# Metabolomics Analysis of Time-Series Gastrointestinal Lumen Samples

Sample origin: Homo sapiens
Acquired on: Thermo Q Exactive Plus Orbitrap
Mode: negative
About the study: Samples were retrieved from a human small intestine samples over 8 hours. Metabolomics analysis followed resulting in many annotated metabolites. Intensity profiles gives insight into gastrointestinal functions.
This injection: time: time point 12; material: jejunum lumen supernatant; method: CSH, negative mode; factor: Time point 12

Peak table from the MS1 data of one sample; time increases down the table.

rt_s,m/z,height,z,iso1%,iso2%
183,358.1498,6.3e5,-,-,-
183,464.3288,5.0e5,-,-,-
183,212.0924,4.0e5,-,-,-
183,298.1288,2.5e5,-,-,-
183,332.2692,2.5e5,-,-,-
183,316.1032,2.3e5,-,-,-
183,303.2317,2.2e5,-,-,-
183,276.9420,1.9e5,-,-,-
183,627.5552,1.2e5,-,-,-
183,141.0123,1.2e5,-,-,-
183,230.0477,1.1e5,-,-,-
184,695.5622,7.8e5,-,-,-
184,506.3754,6.7e5,1,13,-
184,449.3101,4.8e5,1,21,-
184,419.3180,4.6e5,-,-,-
184,314.9265,3.8e5,-,-,-
184,625.5388,3.0e5,-,-,-
184,202.9860,2.4e5,-,-,-
184,405.5427,2.2e5,-,-,-
184,418.9113,1.9e5,-,-,-
184,381.2438,1.3e5,-,-,-
184,281.2384,9.8e4,-,-,-
184,212.0139,9.2e5,-,-,-
184,491.3578,5.3e5,1,21,-
184,429.3202,4.4e5,1,30,-
184,732.5189,3.8e5,1,54,-
184,135.0342,2.4e5,-,-,-
184,396.9290,2.2e5,-,-,-
184,405.2766,1.6e5,-,-,-
184,358.9446,1.3e5,-,-,-
185,156.9419,2.2e5,-,-,-
185,212.9263,3.3e5,-,-,-
185,508.3391,2.3e5,-,-,-
186,232.9781,3.8e5,-,-,-
186,445.2198,3.6e5,1,35,-
186,211.2259,2.5e5,-,-,-
186,292.8903,2.2e5,-,-,-
186,209.9331,1.3e5,-,-,-
186,210.9303,6.3e5,-,-,-
186,215.0032,3.9e5,-,-,-
186,469.2639,3.6e5,-,-,-
186,369.2993,3.0e5,-,-,-
186,325.1830,2.8e5,-,-,-
186,391.2630,1.6e5,-,-,-
186,213.0182,1.5e5,-,-,-
186,142.9772,1.5e5,-,-,-
186,199.1691,1.5e5,-,-,-
186,440.2838,9.9e4,-,-,-
187,945.4848,7.5e5,1,49,-
187,394.2612,2.5e5,-,-,-
187,441.2779,1.4e5,-,-,-
187,299.0048,1.2e5,-,-,-
187,305.2474,1.1e5,-,-,-
187,218.0052,1.1e5,-,-,-
187,173.9559,3.0e5,-,-,-
187,137.0258,3.0e5,-,-,-
187,495.3131,2.1e5,-,-,-
187,220.0188,2.1e5,-,-,-
187,171.1375,1.6e5,-,-,-
187,213.1343,1.5e5,-,-,-
187,370.8671,1.3e5,-,-,-
187,138.0180,1.0e5,-,-,-
187,606.3220,1.0e5,-,-,-
188,288.9076,3.3e5,-,-,-
188,286.9107,6.0e5,-,-,-
188,310.9008,1.9e5,-,-,-
188,409.2431,1.7e5,-,-,-
188,447.2167,1.7e5,-,-,-
188,758.5014,5.8e5,1,58,-
189,493.3341,6.4e5,1,36,-
189,137.0259,3.0e5,-,-,-
189,234.9196,2.9e5,-,-,-
189,155.9453,2.3e5,-,-,-
189,262.0199,1.6e5,-,-,-
189,429.3205,1.5e5,-,-,-
189,445.3521,1.2e5,-,-,-
189,226.0895,1.2e5,-,-,-
189,212.0957,2.3e5,-,-,-
189,709.5221,1.5e5,-,-,-
189,292.9446,1.4e5,-,-,-
189,215.0085,1.2e5,-,-,-
189,470.2669,1.1e5,-,-,-
189,118.0281,1.1e5,-,-,-
190,427.2325,6.3e5,1,24,-
190,126.9996,5.5e5,-,-,-
190,405.3022,1.2e5,-,-,-
190,373.3126,1.1e5,-,-,-
190,246.9799,1.0e5,-,-,-
190,487.3064,6.1e5,-,-,-
190,491.3574,5.6e5,1,30,-
190,449.3108,5.5e5,1,34,-
190,393.2937,2.9e5,-,-,-
190,197.0472,1.3e5,-,-,-
191,529.2712,2.1e5,-,-,-
191,139.0054,9.8e5,-,-,-
191,443.2996,8.0e5,-,-,-
191,506.3755,7.5e5,1,16,-
191,358.1496,5.5e5,-,-,-
191,393.2828,3.2e5,-,-,-
191,483.3257,2.7e5,-,-,-
191,143.1061,2.6e5,-,-,-
191,293.1748,8.3e5,-,-,-
191,341.2215,6.8e5,-,-,-
191,729.6234,6.7e5,1,38,-
191,500.3260,4.6e5,-,-,-
191,687.5763,4.4e5,-,-,-
191,114.3287,3.9e5,-,-,-
191,316.1026,1.6e5,-,-,-
191,463.3049,1.4e5,-,-,-
192,319.2394,5.6e5,-,-,-
192,304.2097,5.4e5,-,-,-
192,345.2800,3.1e5,-,-,-
192,214.0789,1.1e6,-,-,-
192,671.5190,1.1e6,1,26,-
192,212.1265,9.3e5,-,-,-
192,347.2757,2.5e5,-,-,-
192,409.2894,1.5e5,-,-,-
193,421.2977,6.8e5,-,-,-
193,343.2182,2.0e5,-,-,-
194,403.3049,7.2e5,-,-,-
194,393.2749,9.8e5,-,-,-
194,395.2731,5.7e5,-,-,-
194,213.0216,1.5e5,-,-,-
194,507.3494,7.7e5,1,31,-
194,469.2639,3.9e5,-,-,-
194,409.2433,1.8e5,-,-,-
195,208.9334,1.0e6,-,-,-
195,310.9010,2.3e5,-,-,-
195,212.0959,2.1e5,-,-,-
195,268.9001,1.3e5,-,-,-
196,762.5325,9.3e5,1,47,-
197,494.3291,2.7e5,-,-,-
197,492.3442,2.4e5,1,28,-
197,641.5517,8.5e5,1,54,-
197,483.2434,7.8e5,1,25,27
197,473.2843,3.5e5,-,-,-
197,135.0342,2.6e5,-,-,-
197,355.2844,2.0e5,-,-,-
197,409.2580,1.8e5,-,-,-
197,394.2616,1.8e5,-,-,-
197,334.1056,1.6e5,-,-,-
197,218.0052,1.4e5,-,-,-
198,684.5204,2.9e5,-,-,-
198,220.0188,1.5e5,-,-,-
198,459.2686,1.3e5,-,-,-
198,710.5343,7.3e5,1,47,-
198,443.3362,3.3e5,-,-,-
198,419.2921,2.9e5,-,-,-
199,403.3049,1.1e6,1,22,-
199,712.5495,5.3e5,1,60,-
199,227.2005,1.3e5,-,-,-
200,292.8903,2.7e5,-,-,-
200,292.9448,1.6e5,-,-,-
200,286.9108,6.5e5,-,-,-
200,214.0647,1.3e5,-,-,-
200,209.9332,1.1e5,-,-,-
201,254.9599,2.4e5,-,-,-
201,246.9800,1.1e5,-,-,-
201,280.2352,1.0e5,-,-,-
201,462.2553,3.4e5,2,42,-
202,445.2198,3.6e5,-,-,-
202,159.9740,2.0e5,-,-,-
202,925.5193,1.3e5,1,87,-
202,443.3362,3.7e5,1,27,-
202,414.8859,1.8e5,-,-,-
202,213.0188,1.5e5,-,-,-
202,212.0434,1.4e5,-,-,-
202,419.2922,1.6e5,-,-,-
203,212.0204,8.4e5,-,-,-
203,792.5373,2.3e5,1,55,-
203,393.2826,1.9e5,-,-,-
203,209.0032,1.1e5,-,-,-
203,264.0155,1.0e5,-,-,-
203,440.2846,9.7e4,-,-,-
203,297.2787,3.2e5,-,-,-
203,446.2221,1.1e5,-,-,-
204,142.9773,1.4e5,-,-,-
204,135.0343,2.1e5,-,-,-
204,137.0258,1.9e5,-,-,-
204,268.9002,1.3e5,-,-,-
204,126.9996,6.4e5,-,-,-
204,447.2168,1.7e5,-,-,-
204,374.8931,1.3e5,-,-,-
205,212.0145,1.1e6,-,-,-
205,211.2253,2.5e5,-,-,-
205,358.9449,1.2e5,-,-,-
205,786.5323,1.2e5,-,-,-
206,766.4764,1.9e5,-,-,-
206,383.3516,2.3e5,-,-,-
207,710.5347,6.4e5,-,-,-
207,311.2945,1.5e5,-,-,-
208,736.5170,2.8e5,1,60,-
208,202.9859,2.1e5,-,-,-
208,213.0215,1.6e5,-,-,-
208,767.4842,1.6e5,-,-,-
208,299.0051,1.5e5,-,-,-
209,212.1331,1.1e6,1,13,-
209,116.9708,2.2e5,-,-,-
209,742.5061,1.7e5,-,-,-
209,434.3366,1.2e5,-,-,-
209,379.2811,1.1e5,-,-,-
209,507.3726,1.2e5,-,-,-
209,736.5501,1.1e5,-,-,-
209,242.9842,1.0e5,-,-,-
209,276.9418,9.9e4,-,-,-
209,492.3605,1.6e5,-,-,-
209,450.3133,1.4e5,-,-,-
209,115.9191,1.1e5,-,-,-
209,381.3361,1.0e5,-,-,-
210,792.4908,1.0e5,-,-,-
210,445.3523,1.5e5,-,-,-
210,366.9920,1.0e5,-,-,-
210,262.9263,9.8e4,-,-,-
211,212.0445,1.7e5,-,-,-
211,212.1062,1.3e5,-,-,-
211,126.9996,6.7e5,-,-,-
211,288.9076,3.5e5,-,-,-
211,137.0258,2.4e5,-,-,-
211,465.3242,9.9e4,-,-,-
211,686.5343,2.1e5,1,52,-
212,736.5174,7.5e5,1,57,18
212,336.9629,1.0e5,-,-,-
212,234.9196,3.4e5,-,-,-
212,694.4644,3.1e5,1,41,-
212,314.9265,2.4e5,-,-,-
212,135.0342,2.2e5,-,-,-
213,358.3101,1.6e5,-,-,-
213,431.3359,5.5e5,1,28,-
213,137.0259,2.0e5,-,-,-
213,407.2921,2.0e5,-,-,-
214,116.0238,1.1e5,-,-,-
214,768.5222,6.1e5,1,61,-
214,794.5541,1.7e5,-,-,-
214,409.2893,1.2e5,-,-,-
215,220.0189,1.7e5,-,-,-
215,397.3307,1.6e5,-,-,-
215,776.4972,1.6e5,-,-,-
215,817.4999,1.3e5,1,34,-
215,212.0515,2.7e5,-,-,-
215,844.5357,1.6e5,-,-,-
215,211.0659,1.0e5,-,-,-
216,536.3698,1.1e5,-,-,-
216,284.9894,1.1e5,-,-,-
217,686.5347,6.4e5,1,46,-
217,210.9302,5.4e5,-,-,-
218,297.9964,1.6e5,-,-,-
218,212.0479,1.6e5,-,-,-
218,142.0395,9.9e4,-,-,-
218,212.0994,1.9e5,-,-,-
219,339.3255,4.8e5,1,21,-
220,794.5535,5.9e5,1,47,-
220,583.3748,4.3e5,1,37,30
220,812.5175,3.7e5,-,-,-
220,633.4351,2.8e5,1,38,-
220,135.0342,2.7e5,-,-,-
220,607.4195,2.4e5,-,-,-
220,648.3694,1.5e5,-,-,-
220,876.5561,1.5e5,-,-,-
220,655.4201,1.2e5,-,-,-
220,178.1376,1.1e5,-,-,-
220,609.3908,5.7e5,1,28,29
220,780.5375,1.9e5,-,-,-
220,420.3212,1.0e5,-,-,-
221,137.0258,2.1e5,-,-,-
221,212.0137,7.6e5,-,-,-
221,116.9708,1.8e5,-,-,-
222,769.5008,3.8e5,1,58,-
222,404.8957,1.0e5,-,-,-
222,213.0887,1.8e5,-,-,-
223,212.0958,2.7e5,-,-,-
224,396.3468,4.0e5,1,24,-
224,135.0342,2.6e5,-,-,-
224,372.3026,1.9e5,-,-,-
224,450.3133,1.2e5,-,-,-
224,409.2901,1.0e5,-,-,-
225,492.3602,1.5e5,-,-,-
225,213.0187,1.4e5,-,-,-
225,459.3254,1.3e5,-,-,-
225,246.9801,1.2e5,-,-,-
226,212.0514,2.7e5,-,-,-
226,166.0314,2.2e5,-,-,-
226,485.2591,9.3e5,1,23,24
226,369.2527,6.7e5,1,20,31
226,643.5684,4.6e5,1,52,-
226,475.3001,4.2e5,-,-,-
226,411.2731,3.4e5,-,-,-
226,645.5778,2.9e5,-,-,-
226,496.3447,2.9e5,-,-,-
226,461.2846,2.0e5,-,-,-
226,508.3479,1.5e5,-,-,-
226,441.2791,1.4e5,-,-,-
226,332.2695,1.2e5,-,-,-
227,379.2815,6.4e5,1,26,-
227,623.5964,2.3e5,-,-,-
227,482.3314,2.1e5,-,-,-
227,357.2997,1.9e5,-,-,-
227,395.2756,1.6e5,-,-,-
227,211.2256,2.2e5,-,-,-
227,298.1291,1.2e5,-,-,-
228,212.9263,2.8e5,-,-,-
228,268.9004,1.7e5,-,-,-
228,212.1060,1.5e5,-,-,-
228,287.9103,9.7e4,-,-,-
229,445.3519,5.5e5,1,32,-
229,421.3078,2.2e5,-,-,-
229,213.0214,1.5e5,-,-,-
229,201.0241,1.1e5,-,-,-
230,609.3908,4.4e5,-,-,-
230,621.4353,3.3e5,1,30,-
230,694.5393,1.1e5,-,-,-
231,597.3910,7.4e5,1,33,36
231,819.5162,2.3e5,1,50,-
231,137.0259,1.6e5,-,-,-
231,714.5063,6.8e5,1,42,16
231,213.1360,1.4e5,-,-,-
232,740.5219,4.8e5,1,40,-
232,137.0257,2.2e5,-,-,-
233,212.0147,1.1e6,-,-,-
233,344.9292,1.1e5,-,-,-
234,633.4358,2.7e5,1,33,-
234,610.3939,2.1e5,-,-,-
234,611.3888,1.7e5,1,26,-
234,213.0887,1.5e5,-,-,-
234,126.9996,7.4e5,-,-,-
234,135.0341,2.5e5,-,-,-
234,212.0479,2.4e5,-,-,-
234,137.0259,1.5e5,-,-,-
234,212.0489,2.1e5,-,-,-
234,336.9632,1.2e5,-,-,-
235,396.9292,1.6e5,-,-,-
235,126.9996,7.7e5,-,-,-
235,264.0156,1.0e5,-,-,-
236,764.5484,1.4e5,1,65,-
236,199.1692,1.3e5,-,-,-
236,116.9269,1.6e5,-,-,-
236,116.9708,1.5e5,-,-,-
236,142.0394,1.3e5,-,-,-
237,465.3252,1.1e5,-,-,-
237,209.9335,1.6e5,-,-,-
237,414.8860,1.3e5,-,-,-
237,881.5170,1.8e5,1,50,-
237,143.0234,9.7e4,-,-,-
238,796.5231,2.9e5,1,52,-
238,137.0259,1.5e5,-,-,-
238,913.5815,6.5e5,1,77,-
239,393.2832,1.8e5,-,-,-
239,276.9418,1.1e5,-,-,-
239,212.1277,1.0e6,-,-,-
240,771.5166,1.0e6,1,44,11
240,978.5924,1.6e5,-,-,-
240,137.0259,1.3e5,-,-,-
240,325.3101,1.1e5,-,-,-
240,269.2478,1.1e5,-,-,-
241,213.1330,1.5e5,-,-,-
241,720.5220,3.2e5,1,42,-
241,211.2259,1.8e5,-,-,-
242,116.9708,2.0e5,-,-,-
242,745.5012,1.5e5,-,-,-
242,404.8954,1.3e5,-,-,-
242,143.1061,2.5e5,-,-,-
242,442.3965,1.6e5,-,-,-
242,714.5667,1.5e5,1,32,-
243,418.9116,1.3e5,-,-,-
243,621.4354,3.4e5,1,57,-
243,575.4302,1.6e5,-,-,-
243,137.0258,1.3e5,-,-,-
244,857.5167,8.6e5,1,61,13
244,386.3415,1.9e5,-,-,-
244,638.4260,1.8e5,1,27,-
244,300.9112,1.1e5,-,-,-
244,493.3555,1.1e5,-,-,-
245,116.0238,1.1e5,-,-,-
245,126.9996,6.8e5,-,-,-
245,212.0514,2.1e5,-,-,-
245,407.3128,1.4e5,-,-,-
246,233.9229,2.1e5,-,-,-
246,212.1062,1.1e5,-,-,-
246,218.0052,1.4e5,-,-,-
246,211.0659,1.1e5,-,-,-
247,137.0258,1.8e5,-,-,-
247,212.1254,2.8e5,-,-,-
247,393.2830,2.0e5,-,-,-
247,833.5168,9.0e5,1,38,16
247,883.5319,3.8e5,1,48,-
247,201.0241,9.7e4,-,-,-
248,126.9996,7.7e5,-,-,-
248,135.0342,2.2e5,-,-,-
249,364.8879,1.1e5,-,-,-
249,121.0279,1.0e5,-,-,-
250,716.5222,1.8e5,-,-,-
250,393.2833,1.4e5,-,-,-
250,859.5323,3.2e5,1,49,-
252,696.5555,2.5e5,1,59,-
252,196.0237,1.1e5,-,-,-
253,212.0481,2.4e5,-,-,-
253,446.2223,1.1e5,-,-,-
253,215.0809,1.0e5,-,-,-
253,486.8981,9.7e4,-,-,-
254,828.5608,6.5e5,1,35,-
254,212.1346,3.9e5,-,-,-
